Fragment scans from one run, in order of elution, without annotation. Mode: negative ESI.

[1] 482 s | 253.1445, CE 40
56.8975 = 3 | 116.1261 = 3 | 201.0716 = 36 | 202.0788 = 88 | 203.0870 = 100 | 243.7366 = 3

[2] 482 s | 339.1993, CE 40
53.0807 = 3 | 55.0389 = 3 | 183.0129 = 11 | 201.0716 = 40 | 202.0574 = 3 | 202.0788 = 98 | 203.0876 = 100 | 339.2008 = 27

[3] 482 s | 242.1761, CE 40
61.9885 = 3 | 159.0098 = 3 | 201.0718 = 33 | 202.0788 = 94 | 203.0511 = 4 | 203.0870 = 100

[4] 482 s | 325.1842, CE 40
50.8959 = 3 | 57.0543 = 3 | 68.1017 = 3 | 183.0119 = 8 | 201.0718 = 37 | 202.0788 = 85 | 203.0870 = 100 | 325.1842 = 18

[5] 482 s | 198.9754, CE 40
61.6689 = 96 | 116.1342 = 100

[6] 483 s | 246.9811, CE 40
59.0138 = 26 | 107.8518 = 3 | 141.0172 = 10 | 143.8794 = 3 | 201.0718 = 41 | 202.0788 = 91 | 202.9766 = 4 | 203.0871 = 100

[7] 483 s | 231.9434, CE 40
61.9885 = 17 | 146.9669 = 4 | 151.9441 = 3 | 201.0714 = 46 | 201.9860 = 3 | 202.0788 = 100 | 202.9770 = 4 | 203.0869 = 95

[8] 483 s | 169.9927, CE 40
88.7911 = 93 | 125.2314 = 85 | 129.8540 = 100

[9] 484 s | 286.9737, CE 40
59.0140 = 8 | 61.9886 = 4 | 67.9214 = 3 | 117.1332 = 3 | 201.0716 = 50 | 202.0788 = 95 | 203.0873 = 100

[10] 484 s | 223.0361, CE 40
59.0139 = 72 | 61.9886 = 3 | 74.8866 = 3 | 74.9909 = 5 | 141.0170 = 23 | 149.0101 = 3 | 153.0215 = 5 | 180.0322 = 10 | 201.0725 = 39 | 202.0788 = 89 | 202.9787 = 4 | 203.0871 = 100

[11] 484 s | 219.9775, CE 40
57.0176 = 3 | 61.9886 = 14 | 201.0713 = 38 | 202.0554 = 7 | 202.0788 = 100 | 203.0872 = 97

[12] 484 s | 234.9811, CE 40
59.0140 = 17 | 73.9511 = 4 | 157.1905 = 4 | 168.9901 = 14 | 201.0714 = 43 | 202.0788 = 99 | 203.0869 = 100 | 234.9820 = 11

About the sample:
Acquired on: Thermo Orbitrap Exploris 120
Sample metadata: run type: pooled QC; method: QC scan range m/z 150-400; chromatography: HILIC; Atlantis Premier BEH Z-HILIC Column (2.1 × 100 mm, 1.7 μm); material: Colon
Project: Untargeted metabolomics of the colon tissues from TIGARf/f mice and TIGARf/fVil1-Cre mice
Repository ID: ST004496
